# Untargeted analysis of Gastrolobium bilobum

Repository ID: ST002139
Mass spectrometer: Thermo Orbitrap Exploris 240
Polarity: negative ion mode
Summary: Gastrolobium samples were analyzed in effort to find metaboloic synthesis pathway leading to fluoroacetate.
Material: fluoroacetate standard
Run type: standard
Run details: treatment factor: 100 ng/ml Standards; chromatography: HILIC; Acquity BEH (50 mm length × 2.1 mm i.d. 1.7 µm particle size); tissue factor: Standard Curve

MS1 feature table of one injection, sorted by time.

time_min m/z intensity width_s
2.27 464.879 7.5e4 7
2.27 96.970 4.2e4 9
2.28 478.852 3.3e4 2
2.28 262.976 3.2e4 2
2.28 256.921 3.7e4 5
2.28 112.980 2.7e4 1
2.29 68.996 7.3e4 2
2.29 79.018 4.9e4 6
2.29 271.166 2.7e4 3
2.29 466.874 2.4e4 3
2.29 324.908 3.5e4 5
2.29 332.870 3.2e4 1
2.29 311.169 2.7e4 3
2.30 168.989 4.2e4 11
2.30 88.004 2.8e4 1
2.30 247.960 8.5e4 17
2.30 182.999 5.5e4 9
2.30 238.870 2.5e4 2
2.30 100.905 5.1e4 2
2.30 184.984 3.1e4 1
2.30 144.977 3.0e4 3
2.30 102.934 2.9e4 2
2.31 404.846 4.7e4 6
2.31 376.812 2.5e4 3
2.31 540.821 5.1e4 4
2.31 340.836 3.5e4 3
2.32 68.996 7.4e4 3
2.32 100.905 5.0e4 2
2.32 118.016 2.7e4 2
2.32 456.862 3.1e4 1
2.33 342.877 4.7e4 5
2.33 343.894 3.6e4 12
2.33 237.871 2.5e4 2
2.33 163.025 3.0e4 3
2.33 190.843 2.9e4 3
2.33 236.830 2.6e4 3
2.33 264.882 2.4e4 2
2.33 136.910 7.0e4 4
2.33 82.029 3.4e4 1
2.33 134.035 3.3e4 3
2.34 320.887 3.6e4 3
2.34 386.841 7.2e4 5
2.34 398.887 5.9e4 9
2.34 388.874 4.1e4 3
2.34 226.966 3.0e4 3
2.34 472.834 8.7e4 7
2.34 162.839 6.4e4 5
2.34 408.823 4.3e4 7
2.34 178.904 2.8e4 1
2.34 412.865 2.7e4 1
2.34 332.869 2.5e4 2
2.34 396.891 1.6e5 9
2.34 189.858 4.0e4 3
2.34 160.038 3.3e4 7
2.34 532.866 2.8e4 2
2.34 121.016 2.6e4 4
2.35 191.932 3.2e4 1
2.35 84.991 2.9e4 6
2.35 203.074 2.8e4 8
2.35 68.996 6.8e4 2
2.35 114.990 2.8e4 2
2.35 466.874 2.7e4 1
2.35 474.834 9.8e4 4
2.35 542.822 5.8e4 4
2.35 546.818 3.3e4 2
2.35 132.872 3.1e4 1
2.35 238.870 2.5e4 4
2.35 172.868 1.5e5 3
2.35 160.842 7.2e4 5
2.36 328.904 2.4e5 6
2.36 170.871 1.8e5 5
2.36 100.905 5.7e4 2
2.36 126.881 5.5e4 1
2.36 388.842 9.3e4 4
2.36 187.861 5.3e4 3
2.36 326.830 2.8e4 1
2.36 136.910 1.0e5 5
2.36 544.820 4.5e4 6
2.36 199.887 4.2e4 1
2.36 128.878 3.4e4 4
2.36 478.830 8.1e4 3
2.36 229.937 6.7e4 2
2.37 362.875 8.1e4 4
2.37 226.909 6.9e4 2
2.37 328.830 6.0e4 2
2.37 165.929 4.6e4 2
2.37 624.763 3.6e4 2
2.37 218.965 3.4e4 2
2.37 311.169 2.9e4 4
2.37 275.880 2.7e4 1
2.37 392.838 7.5e4 2
2.37 558.773 5.7e4 1
2.37 334.823 4.1e4 1
2.37 159.894 3.9e4 2
2.37 346.979 3.4e4 5
2.37 129.936 2.5e4 3
2.37 102.934 2.0e5 2
2.37 488.789 1.8e5 1
2.37 410.842 1.6e5 2
2.37 235.926 1.3e5 1
